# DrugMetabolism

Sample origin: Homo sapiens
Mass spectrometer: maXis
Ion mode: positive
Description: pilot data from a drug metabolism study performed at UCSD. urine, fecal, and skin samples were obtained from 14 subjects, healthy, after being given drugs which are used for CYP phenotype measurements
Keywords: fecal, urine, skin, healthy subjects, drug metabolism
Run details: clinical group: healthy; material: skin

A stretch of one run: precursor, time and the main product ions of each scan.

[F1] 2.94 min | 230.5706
	105.0290/100.0
	106.0327/6.8
	145.0149/8.4
	149.0578/17.9
	150.0596/11.3
	160.9886/13.6
	163.0247/14.6
	179.0008/15.2
	181.0369/12.6
	197.0109/34.9
	207.0527/15.7
	215.0217/40.5
	216.0271/8.3
	225.0637/12.2

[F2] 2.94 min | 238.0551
	81.0260/4.3
	105.0293/100.0
	106.0320/4.9
	149.0198/4.0
	149.0562/76.0
	150.0567/6.8
	166.9870/4.5
	182.9692/8.0
	200.9839/15.9
	211.9835/5.1
	212.9792/17.8
	213.9586/5.8
	215.0196/4.6

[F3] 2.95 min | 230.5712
	105.0290/100.0
	106.0322/4.9
	149.0542/22.0
	150.0616/7.3
	160.9879/16.4
	163.0260/15.4
	179.0013/27.1
	179.9960/4.8
	181.0386/6.6
	197.0107/24.2
	207.0504/17.2
	215.0223/37.4
	225.0662/21.5

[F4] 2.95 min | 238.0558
	105.0298/97.2
	106.0309/10.2
	148.9874/5.9
	149.0562/100.0
	150.0548/10.0
	157.9570/5.6
	163.0248/5.6
	164.0371/7.7
	196.9500/10.2
	200.9776/9.7
	212.9851/19.7
	213.9864/8.4
	214.9928/5.9
	218.9900/6.4
	220.9840/12.5
	230.1018/7.7
	231.0012/10.0
	235.0966/6.9

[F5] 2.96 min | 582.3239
	89.0527/2.2
	133.0834/2.4
	144.0731/1.9
	166.0881/1.6
	177.1100/2.7
	188.1030/3.5
	210.1133/2.3
	232.1266/1.6
	254.1433/1.7
	275.1693/1.1
	338.1071/1.0
	421.1549/2.8
	571.3356/2.5
	571.8367/1.2
	579.3123/8.4
	579.8170/5.9
	580.3448/2.2
	582.3229/100.0

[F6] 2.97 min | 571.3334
	89.0545/53.2
	133.0825/67.9
	144.0745/21.0
	166.0887/67.1
	177.1084/30.4
	188.1022/28.3
	210.1169/39.4
	230.0703/10.6
	232.1278/12.7
	233.0762/13.5
	276.1497/19.6
	285.0793/9.2
	361.1647/9.2
	363.1365/9.8
	363.1768/12.0
	365.1375/100.0
	366.1411/12.5
	567.7992/10.9

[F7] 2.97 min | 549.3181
	233.0783/10.6
	337.1049/100.0
	338.1085/19.1

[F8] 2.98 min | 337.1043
	279.1266/0.7
	280.1176/0.6
	285.0616/0.9
	335.1828/13.4
	337.1045/100.0

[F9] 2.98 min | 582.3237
	89.0541/22.2
	90.0559/4.5
	102.0629/3.5
	124.0764/3.5
	133.0835/43.2
	144.0652/2.8
	175.0966/4.3
	177.1091/19.6
	188.1012/3.1
	199.1252/5.5
	210.1153/2.8
	243.1528/5.1
	337.1045/6.2
	421.1501/5.7
	579.3282/8.4
	579.8434/2.9
	580.3582/3.2
	582.3231/100.0

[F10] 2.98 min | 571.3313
	89.0539/64.3
	124.0779/19.8
	133.0819/74.0
	144.0705/16.0
	166.0839/18.4
	177.1149/29.5
	179.1067/15.6
	181.0502/15.6
	188.1021/24.3
	210.1159/33.3
	221.1358/16.3
	233.0744/17.0
	254.1399/16.3
	337.1116/17.7
	365.1358/100.0
	534.9731/14.6
	568.3166/15.6
	569.3317/25.7

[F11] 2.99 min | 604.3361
	89.0555/4.0
	133.0813/6.8
	144.0722/2.4
	153.0908/1.5
	166.0892/1.5
	188.1053/1.8
	209.0957/1.6
	221.1357/3.0
	295.1517/1.9
	337.1017/1.9
	351.1766/1.6
	365.1346/2.0
	395.1726/1.9
	593.3453/2.3
	601.3210/5.9
	601.8300/6.6
	602.3530/4.8
	604.3357/100.0

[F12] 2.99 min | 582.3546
	89.0551/79.3
	102.0642/17.7
	124.0762/18.4
	133.0818/94.8
	177.1117/100.0
	199.1260/40.0
	210.1176/18.7
	221.1388/36.8
	243.1544/22.3
	265.1432/14.8
	265.1638/19.7
	266.1694/24.5
	267.1545/15.8
	268.0846/14.2
	337.1007/25.2
	417.9214/14.5
	508.0326/14.2
	580.3414/15.5

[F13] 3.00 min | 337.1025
	93.0691/1.3
	165.0455/1.0
	235.0862/1.6
	272.9701/1.1
	305.0481/1.0
	317.1909/1.8
	319.1582/1.2
	335.1832/24.0
	337.1043/100.0

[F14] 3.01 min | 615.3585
	89.0546/100.0
	133.0831/42.8
	144.0720/20.5
	166.0904/26.4
	175.0913/13.8
	177.1152/21.4
	188.1030/38.7
	191.0691/12.6
	254.1433/13.5
	277.1073/12.0
	305.1443/17.3
	337.1072/24.0
	399.1118/16.4
	401.1601/13.2
	597.2794/13.2
	611.8306/17.3
	612.3353/24.6
	613.3480/22.6

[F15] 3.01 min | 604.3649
	89.0553/40.6
	124.0790/26.2
	133.0819/100.0
	155.0956/45.0
	177.1083/54.1
	199.1243/17.2
	221.1355/15.9
	232.1298/15.9
	243.1571/20.6
	261.1055/14.1
	265.1663/13.1
	277.1041/31.6
	301.1276/18.4
	423.8046/14.4
	571.7383/14.4
	591.3523/14.7
	593.8400/18.1
	601.3349/17.5

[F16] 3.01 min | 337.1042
	123.0417/0.8
	129.0870/1.3
	149.0547/2.2
	173.0751/0.8
	188.0712/0.9
	215.0002/0.9
	216.9835/0.8
	252.1272/0.8
	269.0360/0.8
	273.1853/0.8
	291.1623/0.9
	295.0432/0.8
	301.0981/1.0
	313.0595/0.8
	315.0624/1.6
	333.1704/0.9
	335.1832/12.7
	337.1053/100.0

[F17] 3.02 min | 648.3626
	89.0557/3.6
	123.0774/2.6
	131.0831/2.5
	133.0841/3.0
	149.0576/3.4
	166.0852/3.5
	188.0991/4.6
	210.1227/3.3
	211.1508/3.6
	335.1800/5.4
	337.1050/54.2
	338.1085/6.8
	349.2058/3.2
	615.3654/3.4
	637.8684/3.2
	645.8443/2.9
	645.8915/4.1
	648.3646/100.0

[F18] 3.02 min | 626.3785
	89.0533/5.1
	133.0847/6.8
	221.1344/6.4
	541.0089/6.8
	622.0372/8.2
	623.0321/100.0
	624.0317/23.5

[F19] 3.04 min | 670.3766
	79.0508/3.1
	133.0965/3.1
	144.0744/4.0
	177.0870/3.0
	217.1270/2.6
	325.2012/3.4
	337.1054/2.8
	347.1371/3.0
	376.1311/2.6
	435.2021/3.1
	459.1984/2.6
	609.6006/2.6
	659.3796/4.2
	667.3643/6.5
	667.4171/3.2
	667.8778/9.1
	668.3945/8.4
	670.3737/100.0

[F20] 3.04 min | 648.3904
	89.0529/15.4
	131.0677/4.2
	133.0803/20.4
	175.1027/7.8
	177.1130/13.8
	199.1243/4.5
	223.1524/4.6
	243.1512/12.3
	263.1471/4.8
	307.1478/4.2
	335.1794/4.5
	337.1059/100.0
	337.2039/5.1
	338.1112/13.5
	443.1933/7.2
	591.3550/4.2
	633.3120/6.0
	645.3535/7.2

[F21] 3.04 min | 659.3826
	81.0265/20.5
	133.0818/48.5
	144.0720/18.1
	181.0465/100.0
	182.0515/21.5
	199.0581/16.4
	199.1500/17.1
	210.1129/28.0
	221.1420/21.8
	233.0823/22.5
	276.1528/22.9
	282.1702/16.4
	337.1024/19.8
	343.1046/70.0
	351.2077/17.4
	398.2304/16.7
	645.5058/16.4
	656.3379/30.0

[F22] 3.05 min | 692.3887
	89.0573/3.8
	133.0829/6.8
	199.1195/4.4
	351.2107/3.5
	365.1357/3.9
	379.1930/3.6
	380.0302/3.5
	381.2455/3.8
	469.1864/4.4
	497.3258/4.7
	580.0043/4.4
	636.3591/3.4
	689.0767/3.6
	689.3606/7.1
	689.8951/4.6
	690.4066/9.5
	690.8834/3.7
	692.3884/100.0

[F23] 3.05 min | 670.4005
	83.0419/22.2
	89.0552/52.6
	124.0776/31.2
	133.0836/100.0
	155.1002/29.7
	177.1109/50.0
	205.1192/16.2
	221.1106/19.2
	221.1452/19.9
	287.1438/24.8
	331.1969/21.1
	373.2300/16.5
	484.8925/15.4
	492.0133/17.7
	573.3343/20.7
	659.8929/19.2
	667.8848/22.6
	668.3476/19.5

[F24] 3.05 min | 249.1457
	121.0723/4.9
	129.0500/31.0
	205.9797/3.1
	209.0914/5.4
	218.1075/4.4
	221.1904/2.8
	230.1170/4.6
	231.0547/2.8
	232.0717/4.1
	241.0765/2.8
	249.1441/100.0

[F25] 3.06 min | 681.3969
	97.0594/17.6
	121.0665/7.6
	133.0804/29.6
	141.0889/9.4
	144.0741/13.5
	166.0896/9.7
	211.1117/7.2
	228.1434/7.2
	254.1377/12.2
	337.1064/54.2
	338.1106/17.1
	365.1370/100.0
	365.1917/7.1
	366.1386/19.4
	463.0417/8.4
	583.6417/6.9
	633.7111/9.2
	678.3652/9.9

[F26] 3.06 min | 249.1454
	107.0391/2.1
	121.0951/2.5
	125.0856/2.2
	129.0486/4.7
	138.0599/2.4
	142.0572/3.2
	145.0486/2.2
	177.0717/3.6
	189.1656/7.7
	192.0708/3.6
	201.0740/5.0
	202.1013/5.1
	207.1178/2.6
	213.0762/3.0
	215.1543/2.9
	221.0264/2.7
	232.1348/5.4
	249.1471/100.0

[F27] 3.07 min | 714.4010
	117.0750/5.6
	133.0837/5.8
	159.1106/8.6
	187.0835/5.7
	210.1122/7.3
	234.1472/6.2
	263.1647/6.8
	304.1777/7.3
	325.2049/6.1
	326.1789/6.0
	385.2305/6.0
	466.2836/5.8
	554.6841/9.1
	657.4586/6.1
	711.8435/6.0
	711.9276/10.3
	712.4269/6.4
	714.3994/100.0

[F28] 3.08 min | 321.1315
	109.0589/1.4
	123.0758/1.3
	141.0942/2.3
	150.0620/1.9
	170.0370/1.7
	193.0952/1.8
	202.1244/2.3
	219.1223/2.2
	221.0648/1.7
	233.1614/1.4
	243.1062/1.9
	243.1434/1.5
	267.1392/1.4
	301.1941/1.6
	305.1267/1.4
	319.1165/24.6
	319.1544/3.8
	321.1306/100.0

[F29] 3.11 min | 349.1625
	85.1057/4.3
	101.0589/4.3
	105.0303/3.1
	123.1120/3.9
	127.0685/3.7
	135.0798/5.1
	197.0100/5.1
	207.0961/3.2
	233.1340/3.6
	235.0315/3.2
	244.0963/4.1
	260.0938/3.4
	267.0471/4.9
	287.1887/5.1
	307.6960/4.7
	333.2099/5.5
	347.1834/13.0
	349.1609/100.0

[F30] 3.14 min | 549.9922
	80.0494/4.0
	102.0690/4.6
	133.0833/16.6
	146.0907/6.6
	155.0997/4.3
	199.1194/4.9
	221.1512/4.9
	233.0780/12.9
	337.1055/100.0
	338.1099/13.4
	547.3006/4.3
	548.2408/4.6

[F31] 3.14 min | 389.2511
	117.0866/2.6
	131.0697/3.0
	167.0661/6.2
	181.0460/2.9
	200.0704/3.2
	205.0038/2.9
	243.1195/4.4
	249.1553/5.4
	290.0608/2.7
	299.1035/2.7
	336.1249/3.2
	337.1010/2.8
	351.1300/4.4
	353.1302/3.6
	369.1332/4.3
	387.1797/5.6
	387.2583/3.8
	389.2504/100.0

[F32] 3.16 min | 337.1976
	149.0531/3.2
	164.0772/2.5
	179.0019/2.7
	182.0487/3.0
	204.0731/2.7
	215.0594/3.3
	221.0815/2.6
	222.0761/2.8
	227.1034/4.7
	231.0856/2.9
	250.1129/3.3
	285.1631/3.1
	295.0450/3.6
	306.1349/2.5
	323.1768/2.6
	335.1176/3.1
	335.1818/24.0
	337.1972/100.0

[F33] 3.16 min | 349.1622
	109.1016/1.0
	119.0818/1.0
	123.0812/1.0
	124.1235/1.0
	133.0754/1.0
	141.0883/1.1
	159.0995/1.1
	179.0709/1.3
	199.0979/1.3
	207.1132/1.1
	209.1286/1.0
	229.1204/1.0
	249.1310/1.2
	267.1311/1.1
	331.1686/1.2
	347.1790/2.1
	347.2526/1.6
	349.1620/100.0

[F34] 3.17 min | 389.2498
	120.0756/3.6
	135.0776/3.4
	137.0576/3.0
	149.0529/3.9
	153.0791/3.5
	164.9764/3.6
	205.0430/3.0
	231.1213/3.1
	233.0780/3.0
	241.0686/2.8
	251.1165/2.8
	271.0161/3.1
	276.0976/3.3
	341.1513/4.6
	344.2010/3.5
	353.1923/3.1
	387.1744/5.4
	389.2490/100.0

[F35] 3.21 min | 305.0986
	144.0981/11.4
	149.0893/8.1
	167.0096/11.7
	183.0995/9.1
	198.0670/9.1
	226.0780/8.1
	228.0957/9.7
	235.9709/8.1
	246.1280/14.4
	249.1174/8.4
	277.1841/9.4
	286.2115/10.4
	287.1085/9.4
	289.1364/8.4
	291.0443/12.1
	303.1250/17.4
	303.1593/37.9
	305.0984/100.0

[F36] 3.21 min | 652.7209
	335.1827/5.6
	337.1050/100.0
	338.1063/21.8
	339.1242/5.0

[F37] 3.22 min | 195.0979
	121.0262/7.9
	130.9955/6.2
	137.0523/5.9
	140.0291/9.0
	142.9643/6.5
	149.0091/5.6
	151.0337/6.7
	155.0998/9.3
	164.0620/8.4
	167.0217/6.2
	170.9263/5.3
	171.9447/6.7
	172.9751/5.9
	177.9758/9.3
	178.9984/7.0
	179.0214/9.0
	189.0013/5.9
	195.0972/100.0

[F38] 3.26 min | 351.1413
	165.0873/4.0
	167.1060/2.7
	207.0644/2.7
	209.1144/2.8
	233.0794/5.8
	251.1154/2.7
	253.1064/2.8
	263.0695/3.0
	270.3048/2.9
	281.9814/2.8
	290.0889/2.9
	291.1209/11.9
	292.1257/5.5
	336.1907/2.6
	348.0369/3.0
	349.1596/3.0
	349.1959/20.5
	351.1417/100.0

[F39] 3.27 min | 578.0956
	89.0548/34.0
	133.0829/10.9
	177.1121/35.3
	197.0773/10.6
	223.1177/10.6
	257.1008/13.7
	261.1085/12.2
	262.1236/10.3
	263.1237/15.5
	267.1543/18.8
	305.6667/10.9
	337.1032/49.5
	337.1461/10.3
	338.1099/12.2
	348.9791/10.9
	365.1355/100.0
	559.2988/15.2
	575.3024/24.3

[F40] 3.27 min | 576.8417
	178.1150/14.6
	179.0328/10.4
	179.1301/10.4
	183.0654/11.2
	188.1019/36.4
	225.1447/12.9
	261.1082/22.7
	262.1125/11.5
	266.1454/10.6
	267.1672/10.6
	335.1800/19.6
	337.1051/80.4
	338.1084/15.4
	365.1344/100.0
	366.1369/19.6
	367.1359/11.2
	487.3585/10.4
	575.3144/12.3

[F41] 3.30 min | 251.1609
	105.0270/3.9
	161.0922/3.1
	187.0776/3.6
	187.1370/2.8
	191.1178/4.0
	195.1288/2.9
	211.0823/4.9
	214.0214/3.1
	227.0725/5.7
	232.0245/3.7
	232.9540/3.2
	233.1471/3.1
	251.1612/100.0

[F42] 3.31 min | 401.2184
	89.0597/16.9
	101.0251/10.6
	111.0779/13.2
	145.0527/13.2
	149.0547/100.0
	157.0800/22.6
	175.1004/12.9
	193.0809/21.2
	233.1018/21.8
	267.1735/12.6
	291.2110/12.0
	292.1237/10.6
	293.1033/18.1
	337.1284/11.5
	346.8867/11.5
	366.9833/10.6
	399.1094/14.3
	401.2178/61.0

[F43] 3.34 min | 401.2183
	83.0795/15.0
	115.9547/12.3
	167.1032/10.7
	170.1049/11.7
	171.0992/25.0
	175.0965/25.7
	213.1098/27.7
	214.1383/11.7
	217.1388/15.0
	228.1261/15.0
	252.1064/11.0
	258.0965/11.7
	296.1030/12.3
	314.1926/13.3
	356.9976/13.7
	369.2112/13.3
	371.1660/13.7
	401.2177/100.0

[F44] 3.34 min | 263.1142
	97.0615/5.8
	178.9783/5.8
	183.1345/5.8
	185.0697/7.3
	196.0822/5.0
	206.9794/7.6
	225.1080/12.0
	227.1803/9.4
	237.0922/5.0
	241.0932/5.6
	250.0746/6.1
	261.1076/100.0
	263.1131/32.7

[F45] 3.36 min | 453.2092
	149.0605/5.5
	184.0697/6.6
	214.1468/8.0
	259.1819/5.7
	267.1551/8.8
	285.1525/5.5
	289.1677/6.9
	295.1146/5.9
	309.1666/11.0
	311.0588/11.2
	335.1877/17.4
	336.1187/9.5
	351.2904/5.7
	405.2205/10.6
	431.0928/5.7
	439.3633/5.5
	451.2635/75.0
	453.2068/100.0

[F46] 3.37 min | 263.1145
	261.1090/100.0
	263.1153/27.3

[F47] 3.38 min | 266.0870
	105.0300/100.0
	149.0554/16.5
	155.1113/14.3
	163.0750/41.6
	164.0793/20.8
	170.9749/13.0
	177.9503/11.3
	182.9719/35.1
	200.9811/42.8
	203.1479/19.5
	205.1286/13.4
	209.0633/12.5
	210.9977/13.0
	212.9777/11.7
	232.9616/13.9
	234.9995/16.5
	253.0135/64.5
	254.0223/16.5

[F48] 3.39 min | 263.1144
	261.1090/100.0
	263.1145/26.9

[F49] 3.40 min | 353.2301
	138.0980/2.0
	149.0561/1.9
	163.0686/2.5
	167.1023/2.1
	179.0792/2.1
	234.1318/2.3
	242.1144/2.2
	247.1571/2.1
	250.1450/2.4
	253.0140/2.4
	258.1017/3.3
	275.1607/2.4
	334.2175/2.2
	335.2165/2.6
	336.1354/2.1
	351.1729/3.9
	351.2071/10.3
	353.2276/100.0

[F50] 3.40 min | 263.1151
	261.1094/100.0
	263.1146/25.3

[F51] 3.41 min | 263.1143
	261.1091/100.0
	263.1146/24.3

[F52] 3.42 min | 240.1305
	105.0291/20.3
	117.0871/11.6
	163.0730/100.0
	164.0763/9.2

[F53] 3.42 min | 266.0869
	105.0283/100.0
	106.0349/12.5
	117.0851/9.6
	163.0733/51.0
	182.9721/10.1
	196.9523/22.6
	197.0094/11.0
	200.9830/12.8
	207.0300/12.2
	212.9842/34.8
	221.0081/9.9
	230.9903/17.7
	235.0049/22.6
	251.0190/14.2
	253.0150/91.6
	254.0236/14.8
	255.0190/12.8
	264.1875/9.6

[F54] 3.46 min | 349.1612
	103.0570/11.9
	121.0958/7.2
	129.0266/8.5
	177.0975/7.2
	181.0475/8.5
	181.1034/13.0
	185.1204/7.8
	194.0802/12.3
	226.0842/8.2
	233.0748/10.6
	277.2120/13.7
	293.2126/10.2
	330.2583/9.9
	333.2850/8.5
	347.1470/31.4
	347.1832/12.3
	347.2393/7.8
	349.1635/100.0

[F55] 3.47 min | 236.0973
	98.9704/5.8
	99.0753/5.8
	105.0295/21.6
	109.0183/9.0
	115.0637/7.8
	125.0915/12.1
	139.0073/6.8
	143.1065/5.8
	163.0746/100.0
	164.0704/6.8
	171.0329/7.0
	190.1124/6.3
	193.9463/5.8
	206.1170/5.8
	209.0430/10.7
	227.0579/11.7
	229.0567/5.8
	236.0968/31.5

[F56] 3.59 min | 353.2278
	83.0801/3.0
	109.0636/3.2
	145.1000/3.4
	147.0736/3.4
	194.1204/3.7
	201.1578/3.4
	215.0492/3.0
	223.0280/3.4
	231.1057/3.7
	244.0682/3.4
	261.1844/3.4
	303.1219/3.0
	316.8981/3.0
	318.1389/3.8
	351.1726/7.9
	351.2141/45.9
	351.2601/5.0
	353.2295/100.0

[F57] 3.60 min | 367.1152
	315.0511/4.0
	343.1605/4.2
	365.0788/5.0
	365.1368/100.0
	367.1139/31.7

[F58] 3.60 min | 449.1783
	133.0591/7.9
	151.0732/2.0
	171.0998/2.5
	179.0068/2.2
	189.0978/2.1
	227.1305/4.2
	229.1535/2.5
	241.1339/2.5
	245.1344/2.2
	257.2498/2.3
	263.0586/2.2
	333.0936/6.0
	411.2320/3.3
	429.2504/9.3
	447.1968/4.1
	447.2461/2.5
	447.2792/2.0
	449.1783/100.0

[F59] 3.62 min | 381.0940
	111.0790/5.4
	139.0714/7.1
	189.1074/4.2
	201.1250/3.9
	233.0777/18.2
	234.0824/8.0
	242.0790/4.4
	243.0203/5.2
	274.0215/5.1
	274.1135/4.4
	277.1238/4.1
	287.1573/4.8
	317.1341/4.4
	334.6857/5.0
	335.1797/5.0
	379.1611/6.7
	379.2081/12.7
	381.0949/100.0

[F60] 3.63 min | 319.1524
	85.0943/7.5
	161.0880/8.3
	164.1092/10.6
	165.0044/7.7
	206.0810/7.2
	221.1598/11.5
	231.1717/8.6
	245.1179/7.7
	249.0705/10.0
	261.0824/7.2
	269.0625/6.9
	274.0083/8.0
	277.1457/6.6
	286.0372/6.6
	299.7766/8.6
	317.1218/8.9
	317.1718/22.4
	319.1535/100.0

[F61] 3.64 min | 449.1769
	89.0560/16.2
	105.0296/4.3
	149.0211/23.3
	149.0564/84.3
	150.0582/5.6
	193.0838/21.2
	229.0664/3.5
	237.0758/3.7
	341.1015/3.4
	447.2385/6.7
	447.2744/4.5
	449.1772/100.0

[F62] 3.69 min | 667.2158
	337.1041/76.5
	338.1096/11.2
	353.0992/100.0
	354.1061/30.5
	665.4477/4.6

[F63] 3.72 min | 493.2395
	167.0720/3.5
	222.8010/4.4
	231.0709/4.1
	263.1799/3.5
	267.0506/3.5
	277.0689/3.2
	295.1104/3.4
	326.1017/3.2
	335.2221/3.6
	366.2314/3.4
	445.1465/5.7
	447.7280/3.4
	465.2292/3.9
	490.2770/3.8
	490.3400/3.9
	491.2130/5.7
	491.2628/5.5
	493.2414/100.0

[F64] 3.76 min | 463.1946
	135.1151/2.3
	149.0554/1.4
	163.1078/1.3
	169.0455/1.5
	186.0739/2.3
	217.0876/1.4
	231.1367/1.8
	263.1656/2.8
	405.2341/1.4
	413.4116/1.6
	420.0589/1.4
	420.2181/1.6
	445.2830/1.7
	447.2885/1.7
	461.1835/3.2
	461.2108/3.2
	461.2491/3.8
	463.1931/100.0

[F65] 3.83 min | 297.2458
	81.0630/18.1
	83.0786/20.0
	97.0595/13.5
	97.0944/15.1
	111.0784/12.4
	121.0964/11.1
	122.0985/14.3
	127.1092/38.6
	135.1116/16.8
	157.0833/12.4
	177.1637/13.0
	195.1681/12.2
	233.2243/14.3
	261.2228/30.8
	262.2247/14.6
	279.2315/100.0
	280.2319/27.0
	280.2681/44.9

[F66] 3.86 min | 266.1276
	105.0290/43.1
	134.9748/64.7
	140.0025/53.0
	151.1027/47.1
	163.0705/94.2
	182.0218/64.7
	182.0431/66.7
	187.1409/49.0
	189.1248/43.1
	197.0130/88.2
	219.0452/90.2
	229.0031/47.1
	231.0998/58.8
	231.1682/47.1
	237.0648/100.0
	249.1657/58.8
	253.1297/64.7
	259.1261/49.0

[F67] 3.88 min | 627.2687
	179.1833/5.6
	227.1274/11.9
	308.1697/5.9
	331.1242/5.6
	337.0984/11.0
	381.1277/7.6
	389.1623/5.9
	453.1810/7.3
	456.9996/5.8
	471.2328/6.5
	591.2945/7.1
	623.4774/7.3
	624.0320/100.0
	625.0408/17.2
	625.2454/23.4
	625.3019/16.6
	625.3623/11.0
	627.2681/63.8

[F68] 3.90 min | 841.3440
	159.0762/2.4
	279.1726/2.4
	339.1945/2.4
	449.2974/2.1
	474.1656/2.2
	495.3594/2.0
	523.3058/3.5
	527.2406/2.1
	541.2361/2.6
	601.2555/3.8
	721.3011/7.5
	722.3064/5.1
	738.5062/2.2
	781.3213/22.7
	782.3342/4.6
	783.3267/2.7
	839.4579/3.0
	841.3504/100.0

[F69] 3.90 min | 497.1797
	171.0852/3.7
	187.9988/2.9
	233.0803/4.6
	265.1619/3.2
	271.1578/2.9
	316.1509/3.2
	319.2042/3.5
	332.1342/3.2
	351.1118/3.4
	355.0689/3.7
	366.1471/3.3
	376.1716/3.9
	458.2778/3.4
	461.2900/3.5
	494.2421/6.5
	495.2550/5.4
	495.2995/11.6
	497.1755/100.0

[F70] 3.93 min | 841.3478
	215.1457/1.0
	221.1325/1.1
	279.1737/1.8
	339.1953/3.4
	371.2082/0.7
	399.2151/1.0
	421.2044/0.8
	481.2332/1.1
	541.2387/1.9
	601.2556/1.5
	661.2794/1.6
	721.3081/3.9
	722.3130/2.0
	781.3242/16.8
	782.3311/6.7
	783.3365/2.5
	839.3179/1.4
	841.3470/100.0

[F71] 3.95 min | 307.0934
	117.9365/7.5
	119.0351/10.6
	125.0752/14.3
	144.9916/7.5
	163.1070/7.5
	189.0968/9.2
	232.1396/8.5
	238.1346/7.8
	239.1279/7.2
	244.8930/8.9
	245.0692/15.4
	263.0773/21.8
	278.0718/8.5
	283.0171/7.8
	288.1621/8.5
	291.1963/20.8
	305.1541/18.1
	307.0942/100.0

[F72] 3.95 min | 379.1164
	123.0363/6.6
	139.0738/8.4
	140.0868/4.7
	174.0680/4.7
	217.2016/5.4
	229.1250/5.1
	233.1562/5.2
	235.0549/4.5
	261.2180/4.5
	262.1216/6.8
	275.1670/7.7
	287.1281/4.5
	311.0556/5.4
	363.1735/4.7
	369.7087/7.1
	377.1839/8.9
	377.2259/12.0
	379.1165/100.0

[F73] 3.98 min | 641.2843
	133.0820/5.4
	183.0960/5.3
	227.0628/5.1
	227.1296/7.4
	245.0700/5.5
	263.0775/5.7
	311.1856/5.5
	453.1808/16.2
	454.1818/6.3
	459.2828/6.1
	471.2071/7.3
	481.3015/5.1
	622.3875/5.1
	625.3342/7.6
	638.3762/6.4
	639.2778/6.1
	639.3314/13.3
	641.2828/100.0

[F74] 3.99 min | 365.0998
	109.0946/1.8
	119.0492/1.4
	149.0568/1.9
	152.9901/1.5
	180.9828/5.0
	199.0515/1.3
	205.1148/1.2
	211.0911/2.7
	225.1396/1.2
	241.1404/3.6
	243.0830/2.1
	280.0977/1.2
	307.1344/1.3
	321.1260/1.3
	349.1685/1.2
	363.0840/1.5
	363.2084/2.0
	365.0995/100.0
